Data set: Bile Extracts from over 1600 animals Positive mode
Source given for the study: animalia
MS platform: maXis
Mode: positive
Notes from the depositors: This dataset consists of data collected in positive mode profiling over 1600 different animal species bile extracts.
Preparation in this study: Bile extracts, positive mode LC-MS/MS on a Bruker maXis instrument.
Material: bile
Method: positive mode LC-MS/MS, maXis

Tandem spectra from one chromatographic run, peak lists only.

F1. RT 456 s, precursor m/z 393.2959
351.249	16
352.249	2
361.270	1
391.279	2
393.295	100

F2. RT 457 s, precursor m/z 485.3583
105.066	1
107.050	1
117.072	1
121.099	1
159.119	2
183.047	1
187.145	1
201.167	1
203.011	2
217.158	1
238.085	1
303.226	8
304.233	3
335.196	2
339.231	2
353.249	1
429.380	1
441.330	23
442.334	14
443.332	4
453.297	2
459.339	1
482.279	2
482.365	5
483.220	1
483.291	4
483.340	6
485.357	100

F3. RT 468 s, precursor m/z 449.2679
107.083	26
117.071	37
145.105	25
147.121	21
167.970	29
167.994	77
169.028	100
169.990	24
173.134	20
175.078	30
177.133	21
184.069	24
199.151	25
235.124	21
268.079	20
303.195	25
303.230	78
304.221	23
305.158	42
311.243	22
311.290	20
330.204	23
406.310	50
407.303	25
410.251	25
431.276	27
447.267	28
447.343	36

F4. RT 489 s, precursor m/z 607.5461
95.084	4
109.098	5
119.085	2
121.100	3
123.113	2
137.097	6
137.133	2
141.013	5
165.039	3
165.091	100
166.090	9
184.075	5
189.168	2
244.114	3
245.092	2
263.241	4
283.259	3
284.988	2
299.067	2
345.323	3
431.335	2
431.387	5
504.259	2
539.267	4
550.255	4
551.238	4
605.381	4
605.450	3

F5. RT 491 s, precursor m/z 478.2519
117.070	1
246.129	1
260.110	1
360.175	4
361.183	2
362.187	2
441.333	1
476.235	1
478.250	100

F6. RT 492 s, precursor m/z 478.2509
115.052	1
117.071	1
125.058	1
155.009	1
167.993	1
184.071	1
244.100	1
246.118	1
259.139	1
260.104	2
260.130	1
261.112	1
272.148	1
305.255	1
333.159	1
334.153	1
360.172	4
361.178	2
362.183	1
364.359	1
374.195	1
387.198	1
441.298	1
441.333	1
475.408	1
478.251	100

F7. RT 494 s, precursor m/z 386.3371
109.094	3
109.104	4
119.087	6
121.063	5
121.086	4
124.998	3
131.083	4
133.099	7
135.110	6
145.103	3
160.116	6
161.135	9
168.137	4
173.129	5
184.072	6
185.131	4
196.173	5
201.165	3
205.194	3
236.245	3
257.224	4
289.248	3
304.262	8
347.292	5
351.317	3
369.315	4
384.328	9
386.339	100

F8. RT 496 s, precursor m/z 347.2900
95.084	5
96.085	4
98.979	2
105.076	2
107.044	3
117.070	3
123.120	3
124.999	16
135.116	2
150.127	3
151.123	3
165.091	2
184.073	100
185.079	8
203.179	2
223.045	2
230.109	3
250.250	39
251.259	10
256.248	5
257.258	2
264.270	7
305.143	2
313.236	2
345.292	3

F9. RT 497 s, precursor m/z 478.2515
117.069	2
184.075	2
244.110	1
246.125	1
259.137	1
260.108	1
262.118	1
305.149	4
306.152	1
308.293	1
333.145	1
334.163	1
348.176	1
349.177	1
358.157	1
359.158	1
360.172	4
361.179	2
362.192	2
363.184	1
379.166	1
388.205	1
389.199	1
476.234	12
478.251	100

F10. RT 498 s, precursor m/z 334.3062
96.089	4
103.098	4
105.040	4
107.094	4
109.100	5
113.102	4
124.996	12
129.995	5
137.089	4
161.139	4
167.996	55
168.994	12
177.142	4
184.074	100
185.076	10
215.135	5
250.250	42
251.225	6
251.247	9
254.299	4
264.223	4
264.274	11
265.282	4
277.188	4
321.311	6
332.215	4
334.308	85

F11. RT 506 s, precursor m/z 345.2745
95.083	9
124.999	8
133.073	5
155.098	6
166.069	5
167.968	11
167.994	9
171.973	5
176.148	5
184.073	100
185.080	10
186.055	5
211.129	7
229.081	6
250.243	33
251.241	14
256.253	7
264.262	6
265.278	8

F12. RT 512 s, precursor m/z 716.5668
184.072	100
185.078	7
252.267	12
264.267	42
265.269	5
282.278	5
305.147	2
518.485	5
519.506	3
536.508	3
537.499	2

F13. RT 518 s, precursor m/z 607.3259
450.276	2
477.226	8
478.233	6
491.247	7
507.277	4
508.288	2
536.256	2
564.273	100
565.149	2
565.277	57
566.281	16
567.266	4
605.363	3
607.326	40

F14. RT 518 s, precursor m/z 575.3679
104.106	6
153.061	4
165.092	7
184.069	6
193.081	4
219.141	7
223.119	6
235.128	5
236.135	9
249.145	4
272.878	4
305.149	100
306.151	28
315.148	4
319.182	9
320.227	5
323.164	6
324.168	7
343.187	7
347.187	6
475.211	4
515.309	7
535.269	17
536.229	8
536.279	7
572.444	6
573.457	4
573.519	4

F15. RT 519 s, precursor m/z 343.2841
104.107	2
124.979	3
125.000	10
184.073	100
185.076	6
256.262	4
264.268	58
265.268	16
301.145	3
341.267	5
341.363	3

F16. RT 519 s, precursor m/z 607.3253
283.255	4
435.258	2
449.265	3
463.250	3
477.232	9
477.265	5
478.230	11
479.236	3
489.265	2
491.246	6
492.245	2
505.245	5
507.265	4
508.271	2
535.253	2
537.272	2
548.270	2
550.250	3
564.272	100
565.133	3
565.190	7
565.277	64
566.281	15
567.249	2
567.294	3
604.429	2
605.358	5
607.327	38

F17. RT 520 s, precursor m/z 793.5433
124.993	3
146.981	22
184.036	6
184.074	73
185.073	13
186.079	8
315.208	3
315.268	3
502.501	3
520.518	3
542.336	3
542.370	5
542.484	88
543.426	6
543.492	31
544.490	9
606.506	3
644.435	4
666.483	100
667.346	3
667.486	37
668.492	11
669.493	3
725.554	81
726.448	3
726.559	32
727.540	7
789.615	4

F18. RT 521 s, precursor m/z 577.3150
305.148	38
306.153	8
323.156	2
343.187	18
344.188	4
405.200	2
476.244	3
507.270	3
535.269	100
536.273	38
537.273	8
577.316	75

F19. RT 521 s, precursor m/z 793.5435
146.983	15
164.991	3
184.022	2
184.073	66
185.076	15
186.078	5
280.263	2
317.237	2
502.504	5
520.497	4
542.352	3
542.489	83
543.428	8
543.487	32
544.506	4
606.514	2
666.380	9
666.481	100
667.364	3
667.488	36
668.396	3
668.508	10
725.354	4
725.555	67
726.559	28
727.573	8
790.641	2
793.545	2

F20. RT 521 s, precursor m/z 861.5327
146.980	14
184.072	32
421.198	4
421.247	6
467.274	3
520.519	3
542.483	73
543.432	7
543.492	31
544.472	4
544.493	6
576.254	4
666.277	4
666.315	4
666.484	100
667.362	5
667.492	48
668.440	5
668.489	13
686.594	4
722.547	3
724.536	3
725.559	81
726.561	42
727.555	19
858.197	9
859.176	7
859.880	3

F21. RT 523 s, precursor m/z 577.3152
305.149	45
306.158	9
323.166	3
343.185	22
344.188	4
405.208	4
463.285	3
474.232	3
476.262	4
502.263	2
507.284	3
535.090	3
535.269	100
536.276	45
537.239	4
537.278	8
577.317	83

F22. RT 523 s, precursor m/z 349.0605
119.078	4
124.999	16
184.026	4
184.073	100
185.084	4
256.267	4
262.250	4
264.267	62
292.104	6
347.318	8

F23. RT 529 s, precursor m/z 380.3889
177.029	2
179.993	24
180.996	9
199.965	8
213.980	36
298.238	4
298.310	100
299.271	3
299.313	15

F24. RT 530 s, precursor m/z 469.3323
259.154	8
259.266	8
263.181	9
289.173	8
301.190	6
301.218	7
302.143	6
302.187	6
304.205	11
305.221	18
306.220	6
329.171	12
333.251	6
364.322	6
427.239	6
428.282	7
466.362	7
466.428	11
467.288	6
467.331	23
467.384	29
469.335	100

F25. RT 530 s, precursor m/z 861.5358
146.982	15
184.071	24
185.080	8
226.944	6
235.052	4
469.373	4
502.505	4
520.473	4
535.391	4
542.341	4
542.387	5
542.492	92
543.487	42
544.280	5
571.231	4
666.484	100
667.396	7
667.487	46
668.489	14
724.391	5
725.390	7
725.557	99
726.425	4
726.558	52
727.564	15
859.188	5
859.542	4
859.659	4

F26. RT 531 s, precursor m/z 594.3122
117.071	1
360.170	2
361.172	1
497.273	1
549.258	1
550.250	1
592.307	1
594.314	100

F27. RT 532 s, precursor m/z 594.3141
117.070	2
260.103	1
360.172	2
361.178	1
362.187	1
550.268	1
592.302	1
594.314	100

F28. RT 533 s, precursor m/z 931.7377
305.147	3
469.358	6
470.357	3
485.360	100
486.362	35
487.365	9
542.484	3
543.492	3
666.489	8
667.466	3
667.498	3
725.550	12
726.560	7

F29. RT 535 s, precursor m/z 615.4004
139.084	6
167.992	13
216.921	7
218.863	6
235.134	6
276.172	23
279.238	5
283.264	11
284.267	6
305.150	100
306.158	19
319.230	5
347.191	7
349.237	8
363.192	5
363.223	9
448.212	14
544.266	8
545.228	5
558.358	6
560.263	14
561.259	7
571.223	10
612.326	12
613.303	8
613.347	6
613.399	14
613.441	6

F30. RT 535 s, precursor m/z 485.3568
95.084	3
111.080	3
174.132	3
184.048	3
202.117	6
213.169	4
217.046	6
282.283	3
283.275	3
305.145	13
317.228	4
318.234	6
322.227	3
364.359	9
406.141	3
447.276	3
447.351	6
455.354	18
456.288	3
456.356	4
482.362	4
482.414	3
483.361	6
485.358	100
